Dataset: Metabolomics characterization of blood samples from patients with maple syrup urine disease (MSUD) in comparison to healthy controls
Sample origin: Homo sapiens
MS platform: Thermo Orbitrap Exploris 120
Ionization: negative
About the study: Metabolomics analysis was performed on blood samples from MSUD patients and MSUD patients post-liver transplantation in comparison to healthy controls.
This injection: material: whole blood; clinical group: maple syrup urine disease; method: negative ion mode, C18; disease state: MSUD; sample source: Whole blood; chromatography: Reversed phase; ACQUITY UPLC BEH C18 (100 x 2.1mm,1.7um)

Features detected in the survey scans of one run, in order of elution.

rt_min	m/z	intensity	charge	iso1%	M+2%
1.24	176.9703	1.7e5	-	-	-
1.24	75.0088	1.3e5	-	-	-
1.24	121.0296	5.4e4	-	-	-
1.25	78.9189	6.8e5	-	-	-
1.25	147.9589	1.2e5	-	-	-
1.25	118.9269	9.4e4	-	-	-
1.26	121.0156	1.1e5	-	-	-
1.26	232.8694	7.5e4	-	-	-
1.26	121.0300	5.1e4	-	-	-
1.26	409.8292	4.6e4	-	-	-
1.27	117.9287	3.4e5	-	-	-
1.27	66.0098	1.8e5	-	-	-
1.27	141.0169	5.6e5	-	-	-
1.28	166.9937	1.4e5	-	-	-
1.28	158.9391	6.5e5	-	-	-
1.28	100.9336	3.6e5	-	-	-
1.28	216.8538	5.1e5	-	-	-
1.29	126.9647	7.7e5	-	-	-
1.29	78.9189	7.1e5	-	-	-
1.29	89.0244	2.9e5	-	-	-
1.29	370.9228	1.6e5	-	-	-
1.30	93.0207	2.2e5	-	-	-
1.30	237.9746	1.1e5	-	-	-
1.30	160.9389	5.9e4	-	-	-
1.30	176.9703	1.7e5	-	-	-
1.30	207.9424	9.8e4	-	-	-
1.31	80.9168	7.5e5	-	-	-
1.32	161.0218	9.7e4	-	-	-
1.33	160.0377	2.1e5	-	-	-
1.33	114.9341	1.6e5	-	-	-
1.33	237.9779	8.2e4	-	-	-
1.33	410.9379	7.7e4	-	-	-
1.34	121.0296	4.7e4	-	-	-
1.34	141.0169	5.4e5	-	-	-
1.34	163.9526	9.9e4	-	-	-
1.35	202.9874	1.3e5	-	-	-
1.35	147.9588	1.3e5	-	-	-
1.35	156.9909	7.2e4	-	-	-
1.35	176.9703	1.7e5	-	-	-
1.35	176.9501	1.5e5	-	-	-
1.36	78.9189	7.3e5	-	-	-
1.36	160.0378	2.1e5	-	-	-
1.36	160.9390	5.4e4	-	-	-
1.37	235.9661	4.9e4	-	-	-
1.37	117.9287	3.3e5	-	-	-
1.37	164.0717	2.2e5	-	-	-
1.37	176.9703	1.7e5	1	9	-
1.37	112.0153	8.6e4	-	-	-
1.37	369.9251	1.4e5	-	-	-
1.38	141.0169	5.3e5	-	-	-
1.38	207.9424	1.0e5	-	-	-
1.39	66.0098	1.9e5	-	-	-
1.39	160.0377	2.0e5	-	-	-
1.39	176.9501	1.4e5	1	7	-
1.40	93.0207	2.1e5	-	-	-
1.40	121.0297	5.4e4	-	-	-
1.40	217.0031	4.0e5	-	-	-
1.41	89.0244	3.1e5	-	-	-
1.41	160.0377	2.1e5	-	-	-
1.41	164.0717	2.1e5	-	-	-
1.42	118.9269	9.3e4	-	-	-
1.42	240.9685	7.5e4	-	-	-
1.43	78.9189	6.9e5	-	-	-
1.43	164.0717	2.2e5	-	-	-
1.44	160.0378	2.2e5	-	-	-
1.44	93.0207	2.1e5	-	-	-
1.44	191.9838	8.1e4	-	-	-
1.44	176.9703	1.7e5	-	-	-
1.44	235.9674	4.6e4	-	-	-
1.45	141.0170	5.6e5	-	-	-
1.45	142.9249	1.0e5	-	-	-
1.46	126.9647	7.6e5	-	-	-
1.46	78.9189	6.9e5	-	-	-
1.46	147.9588	1.2e5	-	-	-
1.46	161.9360	3.5e5	-	-	-
1.46	135.0429	1.3e5	-	-	-
1.46	176.9703	1.7e5	-	-	-
1.46	411.9356	1.3e5	-	-	-
1.47	127.0013	2.3e5	-	-	-
1.48	121.0156	1.2e5	-	-	-
1.50	126.9647	7.7e5	-	-	-
1.50	93.0207	2.1e5	1	5	-
1.50	66.0098	1.8e5	-	-	-
1.51	222.9556	2.0e5	-	-	-
1.51	156.9909	8.9e4	-	-	-
1.51	163.9526	1.0e5	-	-	-
1.51	160.9313	4.7e4	-	-	-
1.51	78.9189	7.1e5	-	-	-
1.51	236.9768	4.1e5	-	-	-
1.51	117.9287	3.2e5	-	-	-
1.51	176.9501	1.5e5	1	6	-
1.51	161.0455	1.4e5	-	-	-
1.51	160.9310	4.6e4	-	-	-
1.52	130.9442	1.6e5	-	-	-
1.52	412.9331	9.2e4	-	-	-
1.52	398.9175	6.5e4	-	-	-
1.52	174.9547	3.8e5	-	-	-
1.52	129.0557	1.7e5	-	-	-
1.52	130.9649	8.5e4	-	-	-
1.52	237.9715	7.7e4	-	-	-
